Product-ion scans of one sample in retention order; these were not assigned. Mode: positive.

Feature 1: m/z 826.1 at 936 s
826.1 3
808.1 100
796.8 2
781.1 3
737.1 4
711.1 12
710.0 10
628.0 12
627.1 51
625.9 12
614.0 5
609.4 3
598.1 5
597.0 13
596.1 16
583.9 2
556.9 25
513.0 11
511.8 12
510.6 7
482.1 2
468.1 7
448.2 2
447.0 4
443.5 5
429.9 2
396.8 2
395.1 2
372.7 6
358.6 2
344.6 3
335.7 3

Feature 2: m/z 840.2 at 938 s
822.1 100
821.4 6
778.4 3
753.7 2
725.0 6
707.2 8
642.0 3
610.2 5
579.8 2
570.9 39
570.1 7
569.3 5
557.0 12
482.0 15
457.0 3
455.8 3
443.9 20
397.0 15
373.4 3
358.9 9
350.0 3
279.1 2

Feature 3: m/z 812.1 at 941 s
794.1 29
792.5 2
697.4 2
679.2 3
614.0 2
596.1 3
556.8 100
542.9 24
514.6 3
454.0 4
443.9 94
429.9 16
383.1 3
369.1 4
359.0 36
330.8 6
269.8 9

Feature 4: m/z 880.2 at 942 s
880.4 4
862.1 100
861.3 6
836.3 5
834.1 3
833.0 2
829.7 2
778.2 2
765.0 29
747.2 9
737.5 8
727.0 3
726.2 14
668.1 2
660.3 2
649.8 6
638.1 3
612.2 12
611.0 54
592.6 3
555.7 4
553.0 5
534.5 2
488.0 3
484.0 23
482.0 52
464.0 2
440.2 3
398.8 5
397.0 18
340.0 3
328.1 4
273.0 3
269.9 2

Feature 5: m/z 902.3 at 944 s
902.2 100
884.3 2
868.1 2
855.5 1
788.2 2
787.4 1
749.2 26
748.3 34
747.5 2
697.8 1
681.0 1
652.1 2
651.2 1
634.1 15
633.1 22
577.0 4

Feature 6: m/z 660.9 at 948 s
642.8 7
632.8 6
624.9 83
603.8 10
446.7 8
438.8 100
438.1 3
436.8 9
421.6 14
418.9 4
402.9 83
402.2 3
385.8 12
222.8 9
214.8 10
197.8 7
194.8 5

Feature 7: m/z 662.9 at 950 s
644.9 10
643.9 6
634.9 2
626.9 90
626.1 14
624.9 51
619.0 3
617.9 4
608.7 4
605.9 14
599.1 4
581.8 4
448.8 11
440.8 100
440.0 16
438.9 20
437.9 3
436.8 22
423.8 10
421.9 2
420.8 5
419.0 5
404.8 39
403.9 10
402.9 67
387.8 12
385.9 9
222.7 19
216.8 2
214.7 13
197.9 9
194.8 7

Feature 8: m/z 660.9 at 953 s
643.0 12
632.8 2
624.8 100
606.9 4
603.8 8
596.9 2
446.6 3
438.8 86
438.0 2
436.8 11
421.7 11
418.8 5
402.9 71
385.8 15
222.8 9
214.7 10
197.8 7
194.8 5

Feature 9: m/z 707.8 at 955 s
708.1 4
662.9 100
662.0 43
660.5 3
658.4 3
648.2 4
644.6 4
580.1 4
570.1 2
554.9 5
496.7 2
417.2 4
407.9 2

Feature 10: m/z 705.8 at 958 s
687.8 7
675.6 26
660.8 100
658.6 14
540.1 26
497.0 4
466.7 3
452.6 10
334.2 8

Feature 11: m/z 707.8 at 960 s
673.2 88
671.7 6
662.9 100
661.9 52
646.0 12
601.4 22

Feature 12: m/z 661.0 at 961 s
642.8 2
624.8 100
617.1 53
615.4 5
607.0 10
603.8 3
596.1 6
588.9 4
577.6 16
567.9 3
559.8 10
456.9 3
446.8 15
438.9 69
436.7 2
422.0 12
420.9 2
418.1 4
402.8 50
385.8 35
382.6 3
237.2 2
222.7 24
214.9 8
197.8 5

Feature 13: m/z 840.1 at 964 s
822.1 56
821.0 8
796.4 4
725.1 18
641.9 5
641.2 3
640.2 3
637.8 3
627.9 5
610.0 4
573.3 3
571.0 100
526.9 5
495.0 3
482.0 44
443.9 33
397.0 21
390.2 3
373.0 5
360.3 3
358.8 9

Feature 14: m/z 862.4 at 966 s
862.3 100
844.1 2
748.2 3
747.2 6
709.2 17
708.2 36
594.1 15
593.1 42
571.1 1
537.2 2
444.0 1

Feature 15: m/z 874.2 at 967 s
874.3 3
856.1 77
837.2 3
815.3 10
794.7 3
789.3 27
771.4 10
759.3 4
747.0 11
743.6 5
728.0 3
726.9 4
685.4 3
673.6 4
662.0 4
644.1 4
633.3 3
632.0 6
614.3 3
607.1 3
605.0 100
594.3 3
587.4 2
566.0 2
529.1 3
482.0 10
477.9 56
441.8 2
397.0 11
389.9 4
377.0 2
352.1 3
340.6 2

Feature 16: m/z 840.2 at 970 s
822.1 80
725.2 13
707.1 5
628.0 6
610.1 8
598.0 3
580.0 6
571.0 100
482.0 43
443.9 42
397.1 25
358.9 9
330.9 2

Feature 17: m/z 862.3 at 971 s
862.2 100
748.3 3
747.3 6
709.2 18
708.2 41
612.0 1
611.0 2
594.1 16
593.1 46
570.8 1
537.1 2
483.9 1
465.9 1
444.1 1

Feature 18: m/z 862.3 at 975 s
862.3 100
748.2 2
747.3 7
709.2 19
708.2 44
594.1 14
593.1 43
571.1 1
537.2 2
504.2 1
483.9 1
444.0 1

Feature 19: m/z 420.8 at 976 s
411.9 11
398.0 21
397.0 100
389.0 2
378.2 15
364.2 21
363.5 4
359.9 6
358.9 24
354.9 5
332.0 3
330.9 5
304.6 2
270.0 3
263.8 4
242.9 10

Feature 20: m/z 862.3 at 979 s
862.2 100
748.2 3
747.2 6
729.2 1
709.2 13
708.2 41
611.1 1
594.1 15
593.1 46
537.0 2
484.2 2

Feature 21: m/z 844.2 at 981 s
826.1 38
825.4 100
741.0 6
728.0 37
726.4 12
711.3 19
642.4 45
630.1 13
574.0 37
572.9 48
571.3 17
537.9 11
515.7 14
498.8 12
496.1 6
485.3 15
484.0 18
483.2 11
465.1 3
464.0 20
447.0 25
446.3 25
445.5 14
401.9 9
399.1 13
398.0 28
349.3 19
329.0 13
246.7 16

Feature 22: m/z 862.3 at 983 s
862.3 100
844.4 1
748.1 3
747.2 7
709.2 18
708.2 49
594.1 17
593.1 45
571.0 1
537.1 2
504.1 1
484.0 1

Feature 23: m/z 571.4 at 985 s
444.9 14
443.9 100
360.0 4
358.9 26
330.9 2
212.9 4
182.0 2

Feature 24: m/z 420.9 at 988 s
411.7 11
398.0 26
397.0 100
378.2 15
364.3 20
363.1 3
358.9 17
357.4 4
355.0 15
244.1 3
243.0 10

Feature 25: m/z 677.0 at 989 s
658.9 9
649.0 2
640.9 100
640.0 4
638.9 19
623.1 3
619.8 8
462.8 5
454.8 55
453.8 9
453.0 5
438.8 8
437.8 7
436.8 15
434.8 3
424.8 3
418.9 35
418.0 5
416.9 24
401.9 2
333.8 3
222.8 12
216.9 2
214.8 11
197.8 5
194.9 3

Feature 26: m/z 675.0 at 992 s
657.1 14
646.8 3
638.9 87
630.0 2
620.9 10
617.9 12
582.0 3
474.7 3
460.8 22
452.9 100
452.2 4
436.8 33
435.8 10
434.7 4
432.8 6
424.8 6
419.0 19
416.8 61
399.8 10
222.7 29
214.8 21
197.8 12
194.8 11

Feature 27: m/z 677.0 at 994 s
658.9 15
658.1 2
640.9 75
639.9 23
638.9 30
621.9 2
620.0 8
618.9 4
462.7 18
461.9 3
454.9 100
453.9 19
452.9 11
438.9 9
437.8 13
436.8 29
435.0 6
426.8 3
425.8 2
424.7 3
418.9 52
418.0 9
416.9 40
402.0 2
401.3 4
333.9 3
222.7 16
214.8 15
197.9 5
194.8 13

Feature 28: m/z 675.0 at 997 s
656.9 11
638.9 78
617.9 15
587.4 3
474.7 4
460.8 16
452.8 100
452.1 4
436.9 28
435.8 6
433.0 9
424.9 10
418.9 15
416.8 56
401.9 3
399.8 6
373.9 4
222.7 17
214.8 19
197.8 10
194.7 9

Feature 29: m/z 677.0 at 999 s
658.9 30
657.8 3
640.8 54
639.9 12
638.9 33
622.7 3
620.8 3
620.0 10
618.7 3
462.8 12
462.1 3
461.4 5
454.8 100
453.9 9
452.8 17
438.7 7
437.8 13
436.8 27
434.9 4
426.8 3
425.0 8
421.1 4
420.0 2
418.9 38
418.0 12
416.9 41
401.0 3
399.8 3
236.8 3
224.6 2
222.8 22
216.7 2
215.9 4
214.8 17
197.8 9
194.9 8

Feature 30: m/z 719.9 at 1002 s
680.4 11
674.9 100
656.0 3
645.2 7
634.8 3
580.4 17

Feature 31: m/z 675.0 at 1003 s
675.3 2
656.6 20
638.9 89
629.9 3
620.8 5
617.9 9
574.0 2
460.6 16
452.9 100
436.8 24
435.8 4
432.8 23
424.7 4
418.9 13
416.9 37
402.2 2
401.1 6
368.7 2
345.0 3
331.5 3
268.9 2
222.8 11
221.4 5
214.8 10
197.7 6
194.8 11

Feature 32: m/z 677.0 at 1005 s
659.0 24
657.7 9
646.3 11
640.9 81
640.1 9
638.9 26
633.0 2
620.8 2
619.3 2
608.4 3
601.7 5
589.9 2
582.0 11
464.9 2
462.8 16
454.8 100
454.0 19
452.9 29
440.6 3
437.9 17
436.8 23
434.9 4
419.3 7
418.6 35
416.8 29
399.8 5
302.0 4
222.7 22
214.6 5
195.0 10

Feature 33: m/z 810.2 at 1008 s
792.1 48
695.1 16
677.0 4
579.9 2
541.0 100
482.1 31
464.2 2
413.9 26
397.0 28
328.9 7
300.9 2

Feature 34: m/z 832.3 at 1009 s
832.2 100
718.2 2
717.2 6
679.2 8
678.1 46
581.0 2
564.0 8
563.0 52
541.3 1
506.9 2
504.2 3
453.9 2
414.0 2

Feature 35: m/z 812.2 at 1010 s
794.2 26
793.1 100
767.4 2
722.8 2
697.1 6
696.1 16
695.4 3
678.3 4
581.0 2
569.0 9
568.0 3
543.0 13
542.0 83
541.0 36
484.1 3
483.0 32
482.1 27
415.9 8
414.8 12
414.0 12
399.1 3
398.1 25
397.0 15
328.9 4

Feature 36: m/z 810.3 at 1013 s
792.2 50
774.2 3
695.1 18
677.2 4
598.0 6
580.0 3
568.0 5
549.9 3
541.0 100
483.0 2
482.1 34
413.9 34
397.0 29
370.0 2
328.8 8

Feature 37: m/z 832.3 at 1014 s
832.3 100
718.3 4
717.1 5
679.2 16
678.2 38
677.6 1
581.0 1
564.1 13
563.0 43
508.0 1
504.2 2
436.0 1
414.0 1

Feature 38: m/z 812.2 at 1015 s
794.1 29
793.1 100
708.2 2
697.0 4
696.1 18
695.1 2
598.9 2
581.1 2
569.1 5
543.0 16
542.0 96
541.0 45
484.1 6
483.1 31
482.0 24
464.0 2
415.8 3
414.9 19
414.0 12
398.1 21
397.0 19
330.8 2
329.9 3
328.9 7

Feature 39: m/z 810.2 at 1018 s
792.1 61
766.0 2
695.1 27
677.4 4
598.1 4
580.1 3
568.0 3
550.0 4
541.0 100
524.1 2
483.0 2
482.1 24
481.5 2
464.3 3
413.9 31
397.0 33
329.0 9
328.3 3

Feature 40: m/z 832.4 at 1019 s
832.2 100
814.0 1
813.0 1
718.2 2
717.1 6
679.1 9
678.2 37
581.2 2
564.0 9
563.0 31
542.0 1
541.1 1
507.3 1
504.2 2
453.9 2
437.1 1
435.8 1

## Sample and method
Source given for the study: six distinct collections of cyanobacteria
MS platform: LCQ Classic
Preparation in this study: Cyanobacterial extracts fractionated into nine fractions by polarity; LC-MS/MS on an LCQ Classic.
Title: Molecular networking as a dereplication strategy-Figure 3
